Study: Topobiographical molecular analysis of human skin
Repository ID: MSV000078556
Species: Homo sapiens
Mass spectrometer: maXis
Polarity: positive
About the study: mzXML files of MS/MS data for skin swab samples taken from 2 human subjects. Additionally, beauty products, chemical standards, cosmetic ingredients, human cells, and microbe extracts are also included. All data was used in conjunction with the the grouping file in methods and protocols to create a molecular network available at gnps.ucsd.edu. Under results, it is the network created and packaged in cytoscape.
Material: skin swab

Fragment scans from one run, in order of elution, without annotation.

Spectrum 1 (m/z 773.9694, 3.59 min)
113.0587(13)
124.0748(11)
129.1009(12)
133.0854(23)
177.1093(31)
191.1161(10)
225.1093(13)
227.1352(10)
240.1478(10)
243.1209(14)
281.1452(10)
305.1560(11)
317.1187(10)
393.2157(10)
528.2631(10)
558.9608(10)
621.8359(11)
648.7392(10)
718.1354(10)
765.9454(11)
771.4012(10)
773.9620(100)

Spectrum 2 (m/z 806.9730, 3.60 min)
133.0857(23)
134.0876(4)
177.1109(4)
221.1355(4)
287.1447(4)
305.1544(6)
349.1841(5)
389.1933(3)
393.2104(4)
419.2274(4)
437.2344(4)
525.2917(5)
569.3134(5)
570.3184(6)
613.3453(5)
795.9734(5)
796.4744(7)
798.4417(5)
804.4867(78)
804.9907(51)
805.2886(5)
806.9661(100)

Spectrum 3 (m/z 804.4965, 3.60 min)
113.0577(5)
133.0852(27)
137.0570(6)
177.1120(12)
239.1440(7)
287.1477(7)
305.1551(4)
349.1829(8)
371.2298(5)
375.1978(7)
383.2101(5)
393.2078(7)
419.2234(8)
437.2340(8)
481.2605(8)
525.2837(5)
569.3144(6)
613.3397(5)
657.3676(7)
795.9816(5)
798.9530(6)
804.4885(100)

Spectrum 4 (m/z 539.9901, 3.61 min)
131.0680(19)
133.0845(67)
177.1133(58)
221.1394(25)
239.1486(23)
299.1757(20)
327.2047(29)
349.1827(20)
371.2267(26)
415.2544(20)
437.2358(24)
459.2763(37)
503.3018(34)
525.2952(20)
530.9820(47)
531.3152(56)
532.6342(41)
536.6572(40)
536.9910(53)
537.3212(26)
537.9605(22)
538.3079(100)

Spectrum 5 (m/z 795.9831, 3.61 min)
133.0867(31)
137.0609(9)
151.0994(7)
177.1125(14)
271.0953(10)
331.1734(7)
368.2099(9)
377.1500(10)
379.2055(9)
381.1882(9)
388.2486(9)
437.2435(9)
481.2637(11)
483.2672(8)
508.2812(8)
525.2939(7)
569.3080(9)
591.4196(7)
787.4695(7)
792.9540(7)
793.3907(8)
795.9730(100)

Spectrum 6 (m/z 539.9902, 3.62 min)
133.0858(35)
177.1109(28)
221.1378(10)
239.1484(16)
243.1480(7)
265.1626(9)
283.1758(17)
309.1902(7)
327.2010(13)
343.1998(7)
371.2283(11)
415.2530(10)
459.2783(11)
503.3080(8)
525.9726(7)
530.9835(11)
531.3187(11)
532.6324(10)
536.6617(17)
536.9900(10)
538.3088(22)
539.9823(100)

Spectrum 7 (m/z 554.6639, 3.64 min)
133.0858(71)
137.0586(28)
177.1125(40)
195.1190(14)
221.1380(15)
283.1700(16)
415.2538(14)
437.2312(14)
459.2856(18)
525.2848(27)
539.9817(16)
545.6570(14)
545.9962(17)
547.3123(18)
547.6428(20)
551.3386(17)
551.6731(36)
552.0014(25)
552.3419(15)
552.6230(15)
552.9854(23)
554.6590(100)

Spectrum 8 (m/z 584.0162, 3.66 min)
133.0858(82)
177.1111(45)
195.1218(21)
239.1429(24)
353.2141(25)
437.2349(19)
481.2578(31)
569.3109(30)
570.3238(21)
575.0084(37)
575.3400(23)
575.6884(28)
576.6677(29)
576.9990(63)
577.3405(20)
580.6846(70)
581.0211(96)
581.3602(77)
581.6907(21)
581.9802(57)
582.0385(24)
582.3345(100)

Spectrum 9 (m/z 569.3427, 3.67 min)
133.0850(100)
177.1123(57)
199.1249(24)
221.1390(19)
239.1485(28)
245.1361(17)
265.1616(23)
283.1782(21)
309.1856(19)
327.2023(34)
415.2552(30)
560.6678(19)
561.3411(22)
561.9913(25)
562.3198(26)
566.0107(32)
566.3489(35)
566.6533(26)
566.6819(46)
567.0121(20)
567.3103(27)
567.6609(38)

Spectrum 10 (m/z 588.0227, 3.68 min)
133.0848(61)
177.1115(23)
221.1343(20)
419.2307(24)
437.2325(25)
438.2297(17)
481.2589(35)
525.2845(33)
569.3155(26)
576.9965(18)
580.6867(49)
581.0242(44)
581.3546(41)
581.9756(33)
582.3380(100)
582.6695(37)
583.0067(27)
583.9914(30)
584.3305(60)
584.6763(55)
585.0102(26)
586.3592(30)

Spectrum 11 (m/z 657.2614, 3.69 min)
91.0537(5)
111.0488(6)
133.0660(8)
140.0461(8)
149.0586(9)
153.0542(9)
173.0557(8)
181.0483(100)
182.0496(16)
199.0585(12)
243.1456(6)
297.1447(8)
307.1886(6)
315.1086(6)
321.1412(6)
339.1579(9)
343.0984(28)
363.1631(8)
483.1358(6)
597.6437(6)
633.6880(7)
655.0485(6)

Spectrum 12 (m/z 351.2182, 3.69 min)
108.0937(28)
119.0878(29)
135.0802(29)
151.1106(31)
155.1044(32)
173.0609(32)
173.1315(31)
174.9781(31)
183.0982(29)
186.1247(29)
197.1296(25)
209.0767(25)
213.1091(27)
235.1886(25)
240.0923(28)
243.1022(25)
259.1685(25)
261.1792(35)
270.1519(25)
331.2177(33)
349.1589(43)
349.1967(100)

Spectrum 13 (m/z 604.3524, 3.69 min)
133.0828(19)
261.1252(17)
393.2085(25)
437.2333(26)
481.2613(33)
525.2885(29)
526.2900(18)
569.3150(23)
595.6912(25)
596.0351(37)
596.3578(32)
597.0116(60)
597.3476(50)
597.6911(36)
598.6677(19)
599.0013(20)
601.0403(20)
601.7034(26)
602.0291(18)
602.3336(27)
602.6878(85)
604.3453(100)

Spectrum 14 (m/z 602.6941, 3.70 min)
133.0844(47)
349.1852(33)
393.2010(34)
437.2324(28)
481.2621(38)
525.2862(27)
569.3094(24)
589.6866(22)
590.0226(21)
591.6665(25)
595.3574(20)
595.6973(19)
596.0307(23)
596.3594(19)
596.6570(20)
597.0135(77)
597.3463(45)
598.6673(37)
599.0065(74)
599.3439(51)
601.0392(42)
602.6884(100)

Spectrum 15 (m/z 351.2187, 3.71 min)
119.0834(14)
148.1121(15)
167.1053(14)
185.1414(14)
190.1250(14)
192.0681(15)
195.0582(14)
201.0963(16)
203.1285(14)
209.1456(14)
211.1296(16)
217.1360(13)
238.0909(14)
264.0853(14)
267.1521(14)
271.1003(15)
290.1718(14)
317.2104(17)
333.2094(20)
335.1805(20)
349.1609(29)
349.1971(100)

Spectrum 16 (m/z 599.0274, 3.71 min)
89.0613(17)
133.0842(80)
177.1089(36)
221.1351(17)
371.2344(22)
393.2104(26)
415.2545(22)
419.2272(20)
459.2722(17)
481.2563(22)
525.2894(17)
547.3392(21)
569.3198(18)
591.3313(18)
591.6738(24)
595.3578(52)
595.6964(34)
596.0204(25)
596.3547(26)
597.0130(81)
597.3469(100)
599.0192(96)

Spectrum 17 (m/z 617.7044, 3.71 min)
133.0833(41)
177.1100(27)
219.1210(19)
327.1954(19)
349.1839(26)
437.2339(42)
481.2579(28)
525.2853(29)
569.3147(25)
606.3625(18)
610.0372(50)
610.3783(25)
611.3292(20)
611.6888(33)
612.0208(58)
612.3543(40)
613.3388(56)
613.6766(42)
614.0140(31)
615.7064(59)
616.0438(26)
617.6971(100)

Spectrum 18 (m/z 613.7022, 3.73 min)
99.0435(16)
133.0849(33)
177.1114(29)
195.1007(15)
221.1357(18)
239.1466(19)
365.1335(14)
371.2227(19)
393.2126(19)
437.2324(18)
514.2551(14)
525.2955(21)
598.6890(14)
606.3390(20)
606.6861(17)
610.0349(47)
610.3640(16)
611.3525(30)
611.6857(32)
611.8428(17)
612.0261(44)
613.6953(100)

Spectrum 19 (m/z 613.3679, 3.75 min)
133.0851(73)
177.1093(48)
221.1367(41)
293.6877(24)
327.2006(35)
351.2012(30)
357.1261(34)
359.1431(32)
393.2026(33)
415.2521(26)
459.2783(46)
486.7785(27)
501.2947(25)
507.2665(23)
565.2296(24)
569.3158(34)
598.6940(30)
605.6804(25)
610.3671(47)
611.3353(39)
611.6832(100)
611.8317(25)

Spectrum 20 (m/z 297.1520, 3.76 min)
99.0792(11)
109.0997(15)
125.1304(12)
131.0463(12)
189.0715(11)
194.0702(12)
199.0688(13)
209.1140(16)
211.0689(13)
218.0739(11)
219.0775(15)
223.0777(18)
237.0893(38)
237.1348(10)
239.2353(32)
257.2465(100)
258.2480(14)
261.1270(11)
279.1360(53)
279.1888(10)
295.2018(14)
297.1481(85)

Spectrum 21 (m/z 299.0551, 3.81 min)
158.9756(11)
160.9748(17)
165.0700(8)
199.0726(15)
200.9833(12)
213.0877(8)
220.0874(12)
223.0708(14)
227.0853(10)
237.0891(24)
239.2359(8)
251.1101(9)
255.0091(16)
257.0057(19)
257.2477(86)
258.2496(11)
275.2588(15)
279.1328(38)
282.1976(10)
297.0537(98)
297.1453(31)
299.0510(100)

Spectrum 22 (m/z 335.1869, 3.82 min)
91.0550(82)
105.0561(79)
149.0562(71)
150.0595(75)
170.0144(82)
179.0463(79)
192.9620(71)
195.1055(71)
223.1136(75)
235.1035(89)
237.0859(71)
240.1324(86)
250.0910(71)
251.0334(79)
251.9761(82)
256.1337(71)
289.0251(71)
289.1805(79)
299.1989(86)
313.2079(100)
333.1717(100)
333.2030(96)

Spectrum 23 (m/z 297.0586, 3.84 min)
105.0704(11)
109.0715(12)
109.0992(20)
117.0936(13)
119.0856(12)
123.1155(20)
125.0577(12)
126.1317(11)
154.1316(12)
160.9740(21)
166.9743(13)
174.9875(18)
192.1067(12)
200.9864(30)
209.1239(32)
213.0046(13)
221.1978(11)
238.0726(12)
257.2462(100)
258.2417(15)
262.1569(11)
275.2558(40)

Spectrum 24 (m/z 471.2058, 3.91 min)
139.0393(7)
147.0456(13)
161.0572(7)
162.0700(13)
173.0923(8)
180.0853(7)
192.0902(8)
193.1222(7)
195.0805(14)
215.1486(8)
233.0799(14)
235.0756(11)
243.1208(7)
251.0780(7)
261.1131(25)
291.1855(7)
309.1476(100)
310.1506(30)
311.1510(12)
341.2098(7)
357.1316(7)
386.1515(7)

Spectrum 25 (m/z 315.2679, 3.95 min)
99.0831(4)
105.0327(7)
106.0365(4)
127.1317(5)
149.0590(18)
150.0603(4)
151.0421(4)
155.1056(4)
155.1403(4)
171.1438(4)
181.0871(4)
186.1084(4)
207.0920(4)
212.1991(100)
213.0162(4)
213.2061(14)
219.1033(4)
225.1479(4)
244.8566(5)
263.1750(8)
267.0823(4)
315.2674(4)

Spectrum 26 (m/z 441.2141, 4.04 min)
99.0436(6)
105.0704(6)
125.0584(7)
135.0410(6)
143.1032(5)
174.9834(6)
197.1157(5)
201.1275(5)
211.0795(6)
213.0686(6)
231.1147(6)
281.1333(9)
281.1933(6)
283.1671(6)
286.1659(6)
291.1177(6)
367.1690(6)
400.2807(7)
409.2298(7)
439.1606(6)
439.2264(12)
441.2102(100)

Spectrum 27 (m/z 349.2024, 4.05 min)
95.0464(49)
101.0641(61)
118.0379(46)
123.1155(46)
151.1106(54)
163.1455(54)
181.0834(100)
198.0267(49)
200.8879(49)
209.1170(56)
225.1451(49)
232.1799(46)
239.1014(51)
273.1799(49)
286.0717(46)
292.1226(51)
293.2105(39)
294.1718(46)
333.2049(83)
345.2209(46)
347.1823(56)

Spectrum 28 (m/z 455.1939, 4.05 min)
165.0888(6)
239.1106(6)
243.0712(5)
247.1519(5)
261.1123(5)
265.1106(5)
272.1818(6)
276.1755(5)
287.1218(7)
303.1751(6)
315.1298(6)
331.0550(7)
337.1346(5)
338.0771(5)
421.2563(7)
435.2404(5)
438.2985(6)
439.2314(5)
452.1079(6)
452.2715(5)
453.2092(16)
455.1877(100)

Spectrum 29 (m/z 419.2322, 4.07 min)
108.0895(4)
130.0423(4)
157.0843(8)
171.0993(7)
175.0946(7)
213.1119(44)
214.1093(10)
227.1267(37)
228.1311(11)
231.1201(28)
232.1243(7)
235.0941(5)
239.1229(7)
245.1359(37)
246.1402(17)
261.1115(10)
383.2062(29)
384.2103(15)
387.2317(4)
401.2162(100)
402.2162(14)
403.2209(6)

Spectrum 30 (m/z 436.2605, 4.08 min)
107.0832(10)
125.0974(8)
130.0967(7)
141.9591(7)
165.0531(8)
207.0663(8)
213.1134(25)
214.1111(12)
216.1003(8)
227.1249(30)
231.1199(20)
245.1380(30)
246.1408(7)
258.0939(8)
319.1549(7)
383.2010(39)
384.2161(11)
393.1313(9)
398.2466(10)
401.2154(100)
402.2177(8)
417.2564(8)

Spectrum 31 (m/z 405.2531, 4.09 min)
97.0971(7)
127.0734(6)
143.1055(10)
171.1012(18)
189.1105(17)
207.0920(7)
217.1433(55)
218.1483(20)
219.1593(6)
226.0827(6)
227.1257(30)
228.1339(8)
245.1375(100)
246.1385(17)
311.0476(6)
313.2017(9)
321.2351(6)
369.2230(27)
370.2325(16)
371.2092(9)
387.2368(66)
388.2382(20)

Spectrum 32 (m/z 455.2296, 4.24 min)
123.0779(3)
131.0462(4)
137.0188(3)
141.0887(4)
157.0921(3)
159.0424(4)
163.1454(3)
189.1011(4)
189.1312(3)
193.0766(4)
213.0771(3)
238.0295(3)
265.1040(4)
267.1233(6)
275.1680(3)
300.0212(4)
309.1535(5)
401.1803(4)
413.1736(3)
452.2315(5)
453.2535(3)
455.2242(100)

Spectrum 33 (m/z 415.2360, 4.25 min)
97.1005(30)
105.0663(19)
109.0964(20)
125.0965(61)
126.1007(22)
139.0088(23)
171.1006(77)
181.0496(26)
189.1112(65)
190.0537(19)
209.1054(19)
227.1256(100)
228.1296(30)
245.1322(30)
259.0948(20)
261.1075(26)
273.1764(19)
274.1631(19)
310.1516(19)
397.2186(80)
398.2291(21)
413.2471(25)

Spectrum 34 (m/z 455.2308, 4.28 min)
99.0455(11)
153.0882(9)
177.0829(8)
199.1220(8)
210.1157(8)
210.1387(8)
217.0803(8)
221.0795(9)
225.1270(9)
226.0288(8)
229.0999(9)
252.1179(8)
260.2032(8)
290.0905(9)
329.1078(8)
402.1321(8)
429.2137(9)
451.2288(9)
452.2691(10)
453.2621(8)
453.2858(16)
455.2260(100)

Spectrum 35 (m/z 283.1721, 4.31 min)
91.0517(5)
107.0487(100)
107.0851(7)
108.0524(12)
111.1143(4)
117.0908(5)
121.0630(6)
133.0667(10)
139.1111(4)
147.0780(12)
153.1273(7)
165.0911(5)
170.0659(4)
187.1666(5)
189.1249(36)
190.1296(6)
197.1153(5)
201.1818(5)
205.1793(6)
229.2182(5)
265.1797(7)
273.1367(4)

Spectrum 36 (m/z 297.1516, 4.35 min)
97.0624(3)
107.0488(100)
108.0506(14)
109.0628(3)
109.1013(5)
111.1158(3)
133.0641(15)
137.1345(3)
155.1031(3)
191.1032(3)
201.1808(3)
238.2319(3)
239.1288(3)
239.2365(7)
257.0729(3)
257.2458(33)
258.2509(7)
275.2527(7)
277.1811(3)
281.0443(3)
290.1636(3)
295.1526(4)

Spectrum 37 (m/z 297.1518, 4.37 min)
95.0850(7)
107.0481(100)
108.0536(34)
135.0701(7)
137.1351(13)
151.1446(7)
158.9646(9)
161.1302(7)
165.1678(7)
177.0908(7)
181.0281(8)
181.1485(9)
188.1725(7)
214.0444(8)
235.1334(9)
239.2355(8)
243.1701(7)
257.2462(48)
258.2533(12)
274.0872(7)
275.2538(18)
295.1534(7)

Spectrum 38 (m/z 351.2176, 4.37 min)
102.0677(9)
108.0791(7)
109.0776(7)
123.0779(7)
130.9779(8)
135.1170(9)
155.1079(8)
179.0088(7)
193.0971(6)
195.0986(8)
201.1244(7)
231.2141(7)
237.0733(7)
251.1243(6)
261.1821(7)
291.0765(7)
301.1654(6)
313.3060(6)
317.6672(7)
333.1559(7)
349.1993(18)
351.2131(100)

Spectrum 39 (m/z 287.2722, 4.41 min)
95.0502(3)
103.0747(3)
105.1009(5)
109.1005(3)
115.0779(3)
117.0914(3)
124.9666(3)
126.1004(3)
155.1090(4)
173.1550(3)
177.0962(3)
201.1837(3)
226.2155(100)
227.0582(3)
227.2193(25)
267.0661(3)
269.2537(5)
270.2421(24)
271.2441(12)
277.1570(3)
285.2785(17)
287.2684(53)

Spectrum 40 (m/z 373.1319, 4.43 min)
137.0235(7)
137.0956(7)
142.0799(7)
149.0597(6)
153.0177(9)
155.1089(7)
179.0701(6)
209.1169(9)
229.1428(9)
235.9636(6)
239.0674(7)
243.1331(6)
257.0443(7)
273.1107(6)
282.1173(6)
286.0782(6)
299.0500(8)
313.0775(7)
315.0753(14)
327.0435(11)
371.2429(17)
373.1263(100)

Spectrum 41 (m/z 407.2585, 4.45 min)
91.0537(7)
114.0692(8)
121.0384(10)
123.1176(7)
139.0495(26)
151.0030(7)
159.1051(7)
171.1108(7)
217.1449(12)
229.1348(7)
232.1221(7)
267.0985(9)
293.7114(8)
323.2193(7)
369.2258(13)
371.2378(11)
372.2502(9)
387.2368(8)
389.2394(10)
405.2269(13)
405.2689(16)
407.2528(100)

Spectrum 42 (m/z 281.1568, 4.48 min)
125.0962(8)
135.1148(11)
141.0721(9)
159.0825(9)
165.0689(18)
176.0603(9)
178.0758(21)
182.0773(9)
197.1238(8)
198.9620(9)
199.0770(16)
202.0795(14)
206.2002(8)
210.0630(14)
211.0720(100)
212.0760(19)
225.0896(36)
239.1046(10)
247.0891(9)
264.1401(14)
279.0907(14)
281.1552(93)

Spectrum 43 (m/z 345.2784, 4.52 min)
105.0317(5)
106.0338(3)
109.1005(2)
131.0780(2)
145.1063(2)
146.0793(2)
153.0473(2)
154.0204(2)
161.1377(2)
163.0735(10)
187.1523(2)
226.2153(100)
226.9670(2)
227.2184(22)
283.1867(2)
290.2122(2)
293.2117(2)
299.2710(3)
300.2685(2)
308.2625(2)
343.1548(2)
345.2734(43)

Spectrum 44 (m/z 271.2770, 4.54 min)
97.0316(3)
136.1242(3)
137.0932(3)
149.1300(3)
207.1462(4)
216.0357(3)
217.1475(4)
227.0850(3)
229.0726(3)
229.2125(9)
230.2180(4)
232.1371(3)
233.2015(3)
234.1071(3)
240.2312(100)
241.2341(22)
243.2383(3)
251.1512(3)
251.1968(5)
254.2486(26)
255.2519(7)
271.2740(73)

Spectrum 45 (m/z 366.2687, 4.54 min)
127.0778(58)
128.9742(50)
157.1250(58)
163.0691(60)
191.1075(52)
197.1321(52)
202.1519(60)
212.1319(55)
216.1263(50)
221.1532(58)
229.2021(65)
239.2332(52)
243.0966(100)
250.2240(50)
254.1136(50)
256.0887(55)
283.1331(55)
293.2173(52)
307.1882(55)
311.1384(52)
347.2291(50)
348.2525(50)

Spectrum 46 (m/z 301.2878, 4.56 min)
95.0852(1)
105.0298(1)
117.0935(1)
145.1222(2)
156.0851(1)
183.1772(1)
211.1341(1)
229.1811(1)
237.1132(2)
240.2307(100)
241.2335(22)
246.1212(1)
249.1403(1)
256.1207(1)
259.1427(1)
261.1051(1)
267.1544(1)
267.2090(1)
269.1201(1)
276.2648(2)
278.1043(2)
281.2330(1)

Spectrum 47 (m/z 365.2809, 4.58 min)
95.0851(6)
126.0522(5)
159.0625(5)
159.1201(5)
223.1803(5)
227.0582(5)
233.1167(5)
241.2333(6)
262.2112(13)
267.1570(5)
288.1736(5)
291.1547(5)
300.3036(5)
306.2553(6)
307.2708(24)
308.2788(6)
319.1503(5)
321.2921(5)
323.2443(5)
332.2459(6)
363.6533(5)
365.2757(100)

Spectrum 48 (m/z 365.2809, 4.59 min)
95.0773(4)
126.0510(4)
149.0645(4)
155.1105(4)
171.1203(4)
195.0664(3)
215.1614(6)
223.0941(4)
240.2313(5)
251.1717(4)
262.2121(15)
271.2443(3)
293.2005(3)
307.2703(13)
329.2196(4)
333.6898(3)
336.1567(4)
341.2352(3)
345.2538(3)
349.2592(7)
363.2537(5)
365.2756(100)

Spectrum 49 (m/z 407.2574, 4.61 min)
91.0555(53)
99.9279(46)
121.0397(100)
139.0486(71)
140.0514(76)
149.0984(47)
155.0857(39)
208.0342(41)
237.1039(42)
239.1534(39)
241.0722(87)
246.1399(41)
247.0880(41)
261.1211(41)
281.1462(39)
346.1667(44)
353.1933(44)
359.1252(46)
367.1706(44)
404.1374(49)
405.2244(66)
405.2673(59)

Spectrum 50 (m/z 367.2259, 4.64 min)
91.0574(7)
110.1058(7)
121.0377(6)
153.0498(8)
177.0916(6)
195.0387(7)
195.0970(10)
216.0621(7)
243.0939(6)
269.1201(7)
282.1907(7)
283.1668(6)
307.9241(6)
319.2248(8)
330.2051(6)
333.0872(7)
343.9620(7)
349.2118(18)
365.1352(100)
365.1959(8)
365.2830(10)
367.2209(24)

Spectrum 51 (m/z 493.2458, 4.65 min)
91.0555(7)
106.0508(7)
125.0955(7)
127.0756(8)
153.0917(7)
154.0772(8)
201.1126(12)
223.1327(7)
239.1411(8)
255.1035(7)
261.1185(7)
261.7609(7)
273.1662(19)
319.1893(7)
331.3188(8)
372.7057(7)
401.2186(7)
403.3410(10)
416.3329(7)
475.2715(7)
491.2833(7)
493.2398(100)

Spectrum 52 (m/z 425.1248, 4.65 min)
109.0652(10)
121.0593(8)
127.1070(8)
134.0953(8)
135.0801(8)
137.0583(9)
139.0744(9)
152.0700(10)
153.0892(10)
177.1252(11)
181.1272(8)
222.1610(13)
223.0496(9)
235.0939(8)
276.0889(8)
293.1494(10)
391.2382(9)
393.2668(11)
410.0944(30)
422.2495(10)
423.2316(24)
425.1188(100)

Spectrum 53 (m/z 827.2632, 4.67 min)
81.0311(7)
123.0845(6)
124.0746(7)
125.0888(7)
143.0816(6)
205.1025(6)
323.1978(8)
377.1829(6)
395.0729(39)
396.0814(10)
411.0977(9)
425.1164(100)
425.2556(7)
426.1216(18)
427.1254(12)
428.1254(8)
473.1193(7)
487.3134(11)
511.2520(6)
519.3032(6)
586.3817(7)
737.4481(6)

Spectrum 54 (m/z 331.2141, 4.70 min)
102.0537(12)
105.0336(11)
111.1199(14)
116.0696(12)
120.0673(15)
125.0940(22)
137.0630(11)
138.0984(13)
141.0900(13)
149.0208(14)
149.0609(44)
189.1082(21)
244.1198(13)
245.1149(12)
251.2339(19)
257.1208(12)
279.1965(18)
280.2567(32)
293.2107(18)
295.1934(14)
298.2728(23)
316.2835(100)

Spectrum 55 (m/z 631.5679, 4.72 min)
93.0431(4)
162.0755(5)
181.0844(4)
209.1168(5)
213.1264(5)
227.1303(6)
250.2538(10)
251.1276(5)
260.2344(15)
261.2411(5)
278.2475(8)
279.2671(6)
280.2636(37)
281.2637(13)
282.2642(5)
298.2752(26)
299.2793(10)
316.2830(100)
317.2816(24)
318.2869(5)
337.1051(6)
411.6768(5)

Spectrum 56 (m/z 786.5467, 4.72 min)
93.0661(6)
123.0448(7)
151.0740(6)
167.1104(6)
181.0817(6)
193.1165(5)
241.1314(6)
250.2522(7)
278.2488(8)
280.2627(15)
282.2633(6)
288.2872(7)
316.2826(100)
317.2876(20)
338.2674(8)
347.1719(6)
367.1115(5)
457.9048(6)
553.7642(6)
767.4365(8)
783.3528(6)
786.5391(9)

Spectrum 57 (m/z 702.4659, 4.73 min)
95.0851(5)
121.0615(4)
184.0824(4)
197.1881(4)
209.1628(5)
211.2411(5)
248.2368(8)
250.2545(17)
268.2761(5)
278.2495(7)
280.2611(26)
281.2633(12)
289.2831(6)
298.2720(22)
299.2726(11)
316.2831(100)
317.2850(16)
342.2350(6)
363.7139(5)
407.2314(5)
509.1236(5)
550.2142(5)

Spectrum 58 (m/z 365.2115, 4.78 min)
99.0791(55)
118.0702(50)
119.0833(55)
134.1045(50)
167.1027(53)
181.1245(48)
191.1406(55)
195.1053(100)
217.0393(48)
221.1829(53)
244.0981(50)
278.9405(53)
287.1081(53)
303.2012(48)
310.2730(50)
315.1811(50)
327.2279(60)
343.1698(58)
347.1949(43)
349.1993(50)
349.2291(55)
363.2076(55)

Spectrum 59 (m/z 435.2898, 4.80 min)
101.0600(15)
109.0963(15)
121.0358(27)
124.0127(16)
139.0494(51)
167.0589(17)
171.1108(17)
262.1438(15)
267.0595(16)
267.1407(16)
271.1493(17)
293.2141(16)
300.0572(19)
311.1386(17)
345.0529(19)
353.1037(17)
355.1652(17)
358.2480(16)
398.2185(17)
415.2256(16)
433.1486(100)
433.2509(60)

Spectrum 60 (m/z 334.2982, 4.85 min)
93.0700(4)
97.1100(4)
105.0340(8)
123.1078(5)
149.0581(17)
150.0639(6)
173.1105(5)
189.0902(5)
212.2276(4)
223.0899(6)
247.1079(4)
270.2760(8)
279.2341(5)
280.2337(5)
280.2625(5)
298.1576(5)
298.2744(15)
311.1913(5)
316.2823(60)
317.2882(16)
325.1452(5)
334.2945(100)
